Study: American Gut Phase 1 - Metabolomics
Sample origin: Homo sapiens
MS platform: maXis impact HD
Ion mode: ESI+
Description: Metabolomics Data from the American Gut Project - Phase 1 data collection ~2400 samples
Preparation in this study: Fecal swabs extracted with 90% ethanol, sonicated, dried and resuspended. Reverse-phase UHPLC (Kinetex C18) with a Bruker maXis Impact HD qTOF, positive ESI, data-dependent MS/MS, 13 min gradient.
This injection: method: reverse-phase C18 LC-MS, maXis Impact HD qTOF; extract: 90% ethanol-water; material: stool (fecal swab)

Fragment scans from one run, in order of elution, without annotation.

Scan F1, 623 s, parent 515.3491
* 515.3550	100.0
* 513.4943	3.9
* 513.3584	3.4
* 512.5179	9.5
* 474.9704	4.9
* 473.4043	5.8
* 473.2874	4.5
* 469.3098	5.4
* 468.3792	4.3
* 379.9900	4.9
* 374.3612	4.7
* 369.2950	8.4
* 345.2379	5.6
* 313.0060	7.1
* 297.0960	4.9
* 241.9952	4.5
* 216.9229	3.4
* 91.0628	6.0

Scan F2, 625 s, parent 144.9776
* 131.9618	13.8
* 121.9658	100.0

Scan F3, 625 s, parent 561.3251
* 561.3243	84.3
* 559.8038	5.6
* 559.5199	37.3
* 559.3824	100.0
* 559.1439	8.7
* 515.3219	8.7
* 499.1379	5.4
* 462.1751	5.8
* 358.9466	6.6
* 321.2507	5.4
* 311.7123	7.0
* 310.3090	21.8
* 285.1284	5.4
* 190.9034	5.8
* 147.0180	5.4
* 130.1585	5.8
* 124.0895	6.0
* 80.9443	5.6

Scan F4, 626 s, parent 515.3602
* 515.3564	100.0
* 513.3709	9.8
* 513.3327	5.5
* 512.5094	6.4
* 512.3810	6.8
* 473.9742	6.4
* 415.1431	5.0
* 401.8298	5.5
* 360.2063	8.6
* 332.1198	5.2
* 319.2151	8.4
* 319.0310	4.8
* 311.9359	5.5
* 215.1418	5.7
* 187.0951	6.1
* 140.0726	7.5
* 107.9673	5.2
* 90.9763	15.2

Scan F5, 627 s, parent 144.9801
* 144.9826	25.5
* 131.9611	11.4
* 123.9639	3.6
* 121.9659	100.0

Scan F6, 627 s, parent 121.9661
* 122.0932	3.1
* 122.0694	4.8
* 121.9664	100.0
* 121.0773	3.6

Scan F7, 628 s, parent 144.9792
* 144.9811	22.2
* 131.9610	10.0
* 122.9672	3.5
* 121.9657	100.0

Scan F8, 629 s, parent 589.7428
* 589.7391	100.0
* 587.5468	78.7
* 587.4567	9.4
* 587.4046	29.7
* 587.0420	9.4
* 568.4040	16.1
* 543.8920	9.4
* 456.2195	10.6
* 429.3005	9.7
* 374.9146	9.0
* 321.1667	12.6
* 310.2379	14.8
* 226.9478	11.9
* 175.1427	10.3
* 158.9667	8.4
* 115.1105	10.3
* 81.0307	15.8
* 80.9469	14.8

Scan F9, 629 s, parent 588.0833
* 586.4840	83.0
* 558.0142	51.1
* 536.9976	51.1
* 462.9993	70.2
* 453.3026	46.8
* 446.2542	74.4
* 434.2668	46.8
* 400.9681	44.7
* 384.9824	59.5
* 319.1294	59.5
* 301.2144	70.2
* 281.1438	70.2
* 226.9542	46.8
* 186.9919	59.5
* 177.1184	100.0
* 173.1450	76.6
* 170.0409	89.4
* 82.9475	48.9

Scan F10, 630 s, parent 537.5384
* 537.5405	71.3
* 535.3209	7.9
* 507.8229	6.9
* 491.0595	7.4
* 488.8383	6.9
* 479.3187	12.4
* 476.3133	7.1
* 370.3475	10.2
* 368.9999	8.9
* 299.3018	20.6
* 299.2331	8.1
* 284.3030	7.1
* 283.2805	20.3
* 282.2782	100.0
* 281.2925	20.8
* 266.0069	7.4
* 258.0034	9.9
* 166.0835	9.9

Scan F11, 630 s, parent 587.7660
* 586.0526	38.9
* 585.5722	42.6
* 585.3912	51.8
* 584.8622	50.0
* 421.2346	38.9
* 369.2532	48.2
* 359.2570	42.6
* 326.9505	48.2
* 273.1656	50.0
* 272.1982	51.8
* 252.8857	40.7
* 247.1723	63.0
* 214.1568	74.1
* 204.0811	55.6
* 185.1368	100.0
* 175.0326	42.6
* 173.1554	72.2
* 158.9653	92.6
